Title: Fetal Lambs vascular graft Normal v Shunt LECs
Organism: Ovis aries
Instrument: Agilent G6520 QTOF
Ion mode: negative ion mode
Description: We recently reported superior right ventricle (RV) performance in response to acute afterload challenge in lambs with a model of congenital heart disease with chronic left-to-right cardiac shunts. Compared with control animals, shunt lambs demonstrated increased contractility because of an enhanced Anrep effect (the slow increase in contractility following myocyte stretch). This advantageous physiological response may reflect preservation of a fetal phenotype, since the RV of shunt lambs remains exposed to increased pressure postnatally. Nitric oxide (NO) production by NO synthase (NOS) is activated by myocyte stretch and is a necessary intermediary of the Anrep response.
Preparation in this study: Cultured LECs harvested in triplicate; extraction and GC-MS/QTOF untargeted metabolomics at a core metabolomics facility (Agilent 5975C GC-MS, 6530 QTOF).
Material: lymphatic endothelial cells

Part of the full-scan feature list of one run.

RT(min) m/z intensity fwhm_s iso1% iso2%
7.90 879.411 1.9e3 10 - -
7.90 1121.195 1.4e3 32 75 -
7.92 821.406 2.7e3 22 - -
7.92 1055.260 2.2e3 13 - -
7.92 1068.219 1.7e3 26 - -
7.92 821.474 1.7e3 11 - -
7.92 966.817 1.6e3 7 - -
7.92 1172.191 1.4e3 11 - -
7.92 848.398 1.4e3 7 - -
7.94 187.038 2.2e3 51 - -
7.94 788.590 1.9e3 89 - -
7.94 1083.253 1.7e3 20 - -
7.95 883.447 2.9e3 31 - -
7.95 881.445 2.8e3 29 - -
7.95 378.893 1.8e3 28 - -
7.95 964.325 1.5e3 52 - -
7.95 388.828 1.4e3 28 - -
7.95 968.999 1.4e3 108 - -
7.97 786.594 2.0e3 38 - -
7.99 883.360 5.4e3 31 - -
7.99 135.030 3.7e3 49 - -
7.99 879.362 2.3e3 14 - -
7.99 788.446 1.9e3 37 - -
7.99 256.899 1.8e3 9 - -
7.99 324.845 1.4e3 12 - -
8.00 1199.195 1.5e3 62 - -
8.02 938.331 2.1e3 132 - -
8.02 1025.283 1.5e3 22 - -
8.02 1141.213 1.5e3 42 - -
8.04 969.817 1.4e3 86 - -
8.05 822.409 4.2e3 144 - -
8.07 1084.236 4.3e3 141 - -
8.07 1106.876 1.5e3 11 - -
8.07 278.945 1.5e3 39 - -
8.09 967.316 3.2e3 88 - -
8.10 1142.195 3.1e3 19 - -
8.10 210.958 1.6e3 27 - -
8.10 218.924 1.4e3 20 - -
8.12 733.468 1.6e3 8 - -
8.14 850.389 5.4e3 157 - -
8.14 1176.160 2.3e3 154 - -
8.15 821.479 1.8e3 7 - -
8.20 799.418 1.6e3 88 - -
8.22 181.966 2.7e3 112 - -
8.24 885.448 2.1e3 36 - -
8.25 1142.326 1.8e3 10 - -
8.27 887.354 1.5e3 6 - -
8.29 730.629 2.4e3 60 - -
8.29 1172.183 1.7e3 30 - -
8.29 276.948 1.6e3 49 - -
8.29 424.793 1.4e3 69 - -
8.30 1119.200 2.4e3 39 - -
8.30 176.827 1.7e3 117 - -
8.32 821.437 2.4e3 16 - -
8.34 1198.220 1.6e3 21 - -
8.34 498.802 1.5e3 49 - -
8.35 1055.265 2.4e3 29 - -
8.35 210.960 1.4e3 23 - -
8.39 1126.855 1.5e3 39 - -
8.39 1104.890 1.5e3 35 - -
8.40 376.898 1.4e3 17 - -
8.42 821.405 2.5e3 11 - -
8.42 788.436 1.8e3 13 - -
8.42 388.827 1.5e3 5 - -
8.44 361.866 1.5e3 135 - -
8.45 194.878 1.6e3 50 - -
8.47 997.296 3.4e3 38 - -
8.47 909.360 3.0e3 26 - -
8.47 707.486 2.6e3 180 - -
8.49 879.401 1.9e3 19 - -
8.49 907.422 1.6e3 15 - -
8.49 966.820 1.4e3 42 - -
8.50 908.495 2.2e3 49 - -
8.52 1174.155 2.3e3 11 - -
8.52 1112.254 2.1e3 32 - -
8.52 278.944 1.7e3 36 - -
8.52 1025.283 1.7e3 25 - -
8.54 1142.226 3.0e3 15 - -
8.54 1106.867 1.5e3 36 - -
8.55 1142.199 2.8e3 11 - -
8.57 1173.181 2.4e3 41 - -
8.57 733.472 1.9e3 6 - -
8.57 848.418 1.5e3 7 - -
8.59 675.521 2.5e3 20 - -
8.59 1140.309 2.3e3 45 - -
8.59 276.947 1.5e3 23 - -
8.59 784.587 1.5e3 13 - -
8.59 965.364 1.4e3 64 - -
8.60 790.583 1.8e3 86 - -
8.64 1085.228 3.4e3 158 - -
8.64 311.170 1.7e3 76 - -
8.65 672.676 1.9e3 59 - -
8.65 1025.303 1.7e3 6 - -
8.67 732.482 3.8e3 15 - -
8.67 821.435 2.7e3 12 - -
8.67 498.810 1.6e3 22 - -
8.67 218.924 1.5e3 38 - -
8.67 121.041 1.5e3 23 - -
8.69 311.168 1.5e3 9 - -
8.69 388.826 1.4e3 35 - -
